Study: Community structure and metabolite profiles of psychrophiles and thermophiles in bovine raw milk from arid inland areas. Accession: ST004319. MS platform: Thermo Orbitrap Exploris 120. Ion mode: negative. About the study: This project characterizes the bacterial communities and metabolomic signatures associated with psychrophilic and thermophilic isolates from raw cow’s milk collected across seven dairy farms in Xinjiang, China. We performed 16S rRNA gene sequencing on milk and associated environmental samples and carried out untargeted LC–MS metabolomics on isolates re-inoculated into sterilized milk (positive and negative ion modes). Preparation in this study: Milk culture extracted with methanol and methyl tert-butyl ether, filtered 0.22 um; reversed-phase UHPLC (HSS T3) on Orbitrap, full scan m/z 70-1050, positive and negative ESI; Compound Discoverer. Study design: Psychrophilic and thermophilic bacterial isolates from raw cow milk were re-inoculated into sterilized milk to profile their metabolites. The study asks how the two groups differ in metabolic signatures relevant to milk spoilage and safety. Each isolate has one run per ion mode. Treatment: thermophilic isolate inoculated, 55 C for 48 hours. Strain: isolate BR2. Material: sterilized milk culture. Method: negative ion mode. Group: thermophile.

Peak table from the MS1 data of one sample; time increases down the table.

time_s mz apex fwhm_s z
322 118.9273 7.9e4 7 -
322 397.0264 4.6e4 2 -
322 300.9999 3.8e4 31 -
322 330.9995 3.8e4 3 -
322 176.8954 3.7e4 61 -
322 478.0216 3.5e4 26 -
322 533.0064 3.0e4 12 -
322 327.2186 2.6e4 20 -
322 239.9135 2.6e4 28 -
322 208.9614 2.5e4 11 -
322 263.1662 2.1e4 3 -
322 287.2236 2.0e4 3 -
322 183.9893 1.8e4 3 -
322 531.1193 1.7e4 8 -
322 586.0831 1.6e4 5 -
322 518.9777 1.6e4 6 -
322 536.9880 6.5e4 26 1
322 319.0491 6.4e4 3 -
322 291.1976 3.8e4 5 -
322 112.9884 3.1e4 27 -
322 299.2236 2.5e4 13 -
322 197.9036 2.1e4 5 -
322 483.0483 2.1e4 11 -
322 397.3695 1.6e4 5 -
322 500.0554 1.6e4 1 -
322 404.9816 1.6e4 2 -
322 491.3413 1.5e4 4 -
322 298.2477 1.3e4 3 -
322 166.0515 7.6e4 3 -
322 594.9652 6.9e4 2 -
322 223.0290 6.4e4 3 -
322 475.0364 4.0e4 12 -
322 419.0517 3.0e4 10 -
322 309.9939 2.0e4 3 -
322 138.9711 1.8e4 20 -
322 277.1451 1.5e4 1 -
322 399.2767 1.5e4 2 -
323 177.9036 5.9e4 58 -
323 540.3324 4.2e4 28 1
323 181.0148 2.8e4 62 -
323 144.9163 1.6e4 4 -
323 406.9786 1.5e4 3 -
323 150.9983 1.5e4 1 -
323 303.0044 2.2e4 5 -
323 115.0405 2.1e4 27 -
323 427.0340 1.6e4 2 -
323 141.0198 1.5e4 3 -
323 383.0093 2.3e4 7 -
323 949.1156 2.2e4 1 -
323 816.5777 1.7e4 5 -
323 403.3076 1.4e4 4 -
323 849.1899 5.5e4 2 -
323 635.1269 2.9e4 5 -
323 461.0090 2.5e4 8 -
323 275.1692 2.0e4 1 -
323 315.0583 1.9e4 2 -
323 173.0824 1.8e4 4 -
323 238.8924 1.7e4 8 -
323 298.8805 1.6e4 4 -
323 735.0535 1.5e4 4 -
323 135.0316 1.4e4 1 -
323 642.2720 1.4e4 5 -
323 213.0261 1.3e4 3 -
323 523.2047 1.3e4 2 -
324 799.0662 3.3e4 2 -
324 155.9943 2.3e4 20 -
324 314.8966 2.2e4 27 -
324 154.9991 1.9e4 3 -
324 409.2035 1.4e4 3 -
324 329.1534 1.3e4 3 -
324 226.0727 2.6e4 2 -
324 299.0447 2.6e4 2 -
324 315.2550 1.7e4 6 -
324 316.7800 1.5e4 4 -
324 307.1925 1.5e4 3 -
324 178.9035 1.4e4 5 -
324 280.2369 1.3e4 3 -
324 801.1728 8.4e4 3 1
324 699.1406 4.9e4 3 -
324 901.0988 2.6e4 2 -
324 762.1362 1.7e4 2 -
324 272.9621 1.5e4 2 -
325 587.1271 1.4e4 4 -
325 383.0720 1.3e5 3 -
325 317.0897 2.6e4 2 -
325 347.2004 2.4e4 2 -
325 971.1856 2.1e4 3 -
325 363.0659 2.0e4 2 -
325 538.9868 2.0e4 6 -
325 276.9325 1.6e4 7 -
325 376.8579 1.5e4 6 -
325 283.1924 1.3e4 3 -
325 411.1491 2.9e4 4 -
325 552.1823 2.5e4 17 -
325 257.2130 1.6e4 5 -
325 464.0972 1.3e4 2 -
325 101.9341 1.3e5 15 -
325 393.1386 3.9e4 4 -
325 467.2626 3.2e4 3 -
325 182.0100 2.1e4 12 -
325 197.0222 2.1e4 6 -
325 288.0452 1.7e4 2 -
325 165.0562 1.6e4 3 -
325 399.2756 1.5e4 2 -
326 522.2027 5.5e4 3 1
326 442.2401 2.7e4 3 -
326 284.2240 1.6e4 1 -
326 395.0782 1.6e4 4 -
326 440.2431 7.1e4 3 -
326 450.2722 3.9e4 2 -
326 314.9896 1.7e4 1 -
326 457.2495 1.6e4 3 -
326 194.8561 1.6e4 2 -
326 144.0670 1.3e4 2 -
326 270.9771 2.3e4 36 -
326 847.6487 1.9e4 6 -
326 309.9935 1.9e4 3 -
326 446.2242 1.6e4 4 -
326 166.9989 1.5e4 4 -
326 196.8537 1.5e4 4 -
326 212.1045 1.5e4 5 -
326 154.9662 1.4e4 3 -
327 213.0563 1.8e4 2 -
327 150.9984 1.7e4 3 -
327 606.0338 1.6e4 3 -
327 473.3285 7.3e4 2 -
327 675.4970 1.7e4 4 -
327 518.9775 1.5e4 5 -
327 329.1533 1.3e4 2 -
327 256.0946 2.4e4 14 -
327 929.6080 2.3e4 7 -
327 331.2499 2.2e4 4 -
327 185.1187 1.4e4 1 -
327 766.5411 1.4e4 2 -
328 255.1973 3.4e4 5 -
328 327.2550 2.2e4 12 -
328 737.1609 2.0e4 2 -
328 756.5488 1.8e4 3 -
328 138.8905 1.7e4 3 -
328 659.0119 1.6e4 4 -
328 199.0981 1.4e4 3 -
328 281.2131 5.9e4 4 -
328 393.1022 2.8e4 11 -
328 201.9067 2.5e4 8 -
328 100.9357 2.1e4 3 -
328 913.2033 4.0e4 3 -
328 705.4733 1.9e4 13 -
328 183.1031 1.7e4 4 -
328 162.0493 1.4e4 4 -
329 169.0147 1.4e5 74 -
329 285.0659 5.7e4 3 -
329 489.2143 3.0e4 3 -
329 382.9888 2.4e4 9 -
329 355.1592 2.3e4 17 -
329 182.9939 1.9e4 25 -
329 144.9162 1.8e4 3 -
329 195.9005 1.5e4 3 -
329 394.0182 1.5e4 5 -
329 224.0278 1.3e5 3 1
329 225.0258 1.3e5 2 -
329 459.0097 9.1e4 34 1
329 273.9727 5.0e4 46 -
329 469.2589 2.6e4 2 -
329 270.2163 2.1e4 3 -
329 623.0432 1.9e4 4 -
329 164.0722 1.6e4 3 -
329 288.0454 1.6e4 2 -
329 394.8685 1.4e4 3 -
329 865.1850 9.0e4 2 1
329 389.1897 5.9e4 2 -
329 152.0358 2.0e4 11 -
329 147.0304 1.6e4 3 -
330 101.9341 1.5e5 4 -
330 360.0854 3.1e4 26 -
330 196.9848 2.3e4 11 -
330 965.1104 1.9e4 1 -
330 685.6205 1.6e4 4 -
330 355.2247 1.3e4 4 -
330 399.0560 3.8e4 20 -
330 387.1153 3.4e4 14 -
330 315.2551 2.7e4 8 -
330 197.9036 2.2e4 5 -
330 409.2034 2.1e4 1 -
330 297.2080 2.1e4 4 -
330 173.9579 1.7e4 5 -
330 876.5089 1.6e4 2 -
330 259.0001 1.4e4 3 -
330 504.0565 1.4e4 4 -
330 477.0208 9.4e4 35 -
330 466.0584 1.9e4 18 -
330 144.9276 1.7e4 9 -
330 340.9590 1.5e4 9 -
330 283.1924 1.4e4 3 -
330 123.9025 1.2e5 81 -
330 154.9478 2.4e4 8 -
330 387.9711 1.5e4 2 -
331 243.1972 8.1e4 3 -
331 125.9005 5.7e4 68 -
331 763.1527 4.2e4 2 -
331 905.5435 1.7e4 4 -
331 826.1486 1.7e4 1 -
331 214.8333 1.6e4 11 -
331 323.1696 3.7e4 8 -
331 200.8594 3.6e4 28 -
331 253.0513 2.7e4 2 -
331 649.0916 1.6e4 6 -
331 327.1920 1.5e4 2 -
331 457.2539 1.4e4 2 -
331 179.9895 1.3e4 3 -
331 589.1231 1.3e4 4 -
331 177.0926 1.1e5 3 -
331 214.8599 4.5e4 55 -
331 459.2032 2.0e4 2 -
331 606.0327 1.9e4 2 -
331 814.4357 1.7e4 6 -
331 481.3325 1.5e4 4 -
332 118.9273 8.9e4 8 -
332 291.1974 8.8e4 3 -
332 277.1817 8.7e4 4 1
332 213.8803 5.1e4 16 -
332 441.1275 3.9e4 3 -
332 699.1399 3.5e4 5 -
332 396.1472 2.7e4 4 -
332 799.0663 1.9e4 4 -
332 255.9688 1.8e4 32 -
332 138.8905 1.8e4 4 -
332 180.0670 1.8e4 3 -
332 555.1794 1.7e4 5 -
332 411.0949 1.8e5 3 1
332 713.3097 1.8e5 3 1
332 326.1886 1.1e5 5 -
332 671.2625 6.4e4 2 1
332 191.1083 6.2e4 2 -
332 425.1500 3.5e4 3 -
332 369.1280 3.4e4 5 -
332 485.1353 2.7e4 3 -
332 182.0100 2.4e4 3 -
332 643.4451 2.3e4 2 -
332 407.2480 2.3e4 24 -
332 100.9357 2.3e4 2 -
332 314.8965 2.2e4 7 -
332 215.0334 2.1e4 13 -
332 599.2226 2.0e4 2 -
332 586.0833 2.0e4 4 -
332 211.0991 1.6e4 3 -
332 359.0847 1.1e5 33 -
332 644.9623 9.5e4 2 -
332 379.1570 6.1e4 3 -
332 791.2870 5.9e4 3 1
332 321.2209 3.8e4 2 -
332 531.1196 3.6e4 3 -
332 426.2014 3.2e4 4 -
332 327.1810 3.0e4 5 -
332 111.0456 2.0e4 6 -
332 371.1248 2.0e4 2 -
332 154.9661 1.7e4 3 -
332 253.0935 1.4e4 10 -
333 451.0876 4.4e4 3 -
333 218.8530 3.4e4 9 -
333 773.2773 2.8e4 5 -
333 194.8562 2.7e4 6 -
333 112.0520 2.6e4 22 -
333 198.9890 1.9e4 20 -
333 116.0357 1.6e4 7 -
333 114.9368 1.6e4 4 -
333 502.0572 9.1e4 30 -
333 375.2762 3.3e4 6 -
333 977.2153 2.9e4 4 -
333 325.1728 2.1e4 4 -
333 159.9797 1.8e4 4 -
333 119.0354 1.5e4 1 -
333 491.3414 1.4e4 6 -
333 300.2553 3.8e4 3 -
333 143.0354 2.2e4 8 -
333 363.0040 2.1e4 2 -
333 730.5786 2.0e4 6 -
333 603.0740 2.0e4 3 -
333 883.6699 1.9e4 2 -
333 823.5837 1.6e4 2 -
333 393.1381 1.5e4 1 -
333 607.0300 1.4e4 3 -
333 351.2219 1.1e5 3 1
333 153.0198 4.9e4 76 -
333 183.0304 2.2e4 26 -
333 669.4524 1.7e4 3 -
334 929.1979 7.8e4 2 1
334 242.1769 2.3e4 15 -
334 196.8537 2.1e4 3 -
334 835.6207 1.9e4 7 -
334 528.1835 1.6e4 2 -
334 395.2663 1.5e4 4 -
334 223.1346 1.6e5 2 1
334 409.1004 5.2e4 3 -
334 566.3485 4.6e4 11 -
334 257.1765 2.0e4 3 -
334 199.1344 1.9e4 8 -
334 285.0658 1.8e4 2 -
334 788.5468 1.6e4 4 -
334 789.2926 4.1e4 1 -
334 439.0534 2.9e4 2 -
334 459.0458 2.7e4 32 -
334 127.8977 2.3e4 12 -
334 367.1340 1.7e4 2 -
335 711.3148 1.7e5 2 1
335 437.0572 8.8e4 3 -
335 427.0783 5.7e4 3 -
335 669.2677 4.4e4 2 1
335 790.2932 3.4e4 1 -
335 198.0051 2.0e4 4 -
335 675.4965 1.9e4 3 -
335 464.0753 1.2e5 2 -
335 173.8294 5.2e4 4 -
335 771.2812 4.0e4 1 -
335 115.0041 2.7e4 10 -
335 658.0141 2.3e4 8 -
335 515.1240 2.0e4 5 -
335 137.9871 1.9e4 3 -
335 101.9341 1.7e5 4 -
335 599.0448 6.1e4 40 -
335 479.0195 2.5e4 27 -
335 275.0542 1.9e4 4 -
335 257.2130 8.4e4 7 -
335 256.8470 3.2e4 14 -
335 190.0879 1.9e4 2 -
335 334.0515 1.8e4 11 -
335 272.9620 1.5e4 2 -
336 312.2271 2.8e4 9 -
336 162.0495 2.0e4 3 -
336 876.5093 1.7e4 4 -
336 335.0525 7.8e4 3 -
336 158.0827 2.4e4 7 -
336 361.0819 2.3e4 7 -
336 328.1141 2.3e4 4 -
336 370.2450 1.9e4 2 -
336 144.9163 1.4e4 2 -
336 343.2497 8.1e4 5 -
336 118.9273 7.9e4 3 -
336 393.0176 5.8e4 41 -
336 159.9797 2.2e4 7 -
336 201.9067 1.9e4 5 -
336 466.0297 1.9e4 3 -
336 150.9983 1.8e4 2 -
337 437.2226 1.4e5 2 1
337 533.1387 4.9e4 7 -
337 827.1656 3.1e4 2 -
337 691.5395 2.3e4 2 -
337 208.9614 2.2e4 6 -
337 411.3852 1.5e4 2 -
337 280.2373 1.5e4 4 -
337 503.0559 4.9e4 21 1
337 346.1780 3.0e4 2 -
337 633.3180 1.9e4 3 -
337 200.9869 1.7e4 6 -
337 355.2249 1.6e4 3 -
337 690.1414 2.5e4 4 -
337 180.0671 2.5e4 5 -
337 385.3084 2.3e4 3 -
337 183.9894 2.1e4 5 -
337 623.2590 1.7e4 5 -
337 423.0812 8.3e4 25 -
337 803.5661 2.5e4 14 -
337 513.3598 2.4e4 2 -
337 687.2566 2.2e4 4 -
337 292.1048 2.1e4 7 -
337 527.2914 2.0e4 4 -
337 258.9999 2.0e4 4 -
337 588.1282 1.9e4 2 -
337 198.9890 1.8e4 3 -
337 314.8966 1.4e4 2 -
338 525.1170 9.9e4 43 -
338 993.2110 4.0e4 2 -
338 419.3026 3.8e4 4 -
338 865.1851 3.6e4 5 -
338 210.9322 2.5e4 4 -
338 552.1829 2.3e4 4 -
338 196.9848 1.9e4 5 -
338 730.5414 1.8e4 7 -
338 779.5673 1.7e4 4 -
338 407.0880 3.7e4 25 -
338 466.0580 1.9e4 6 -
338 403.3073 1.8e4 4 -
338 173.0824 1.6e4 4 -
338 155.0103 1.5e4 9 -
338 239.1296 3.2e4 14 -
338 423.2878 3.0e4 5 -
338 863.0777 2.2e4 2 -
338 242.1769 2.2e4 6 -
338 173.9579 2.1e4 4 -
338 439.4169 1.6e4 5 -
338 334.0519 1.6e4 2 -
338 102.9382 1.5e4 3 -
339 433.2372 5.8e4 6 -
339 286.9872 2.4e4 27 -
339 405.2322 2.0e4 20 -
339 654.1651 1.9e4 2 -
339 826.1497 1.7e4 3 -
339 300.9664 1.6e4 2 -
339 763.1524 4.7e4 5 -
339 180.9898 1.9e4 3 -
339 580.0357 1.1e5 40 -
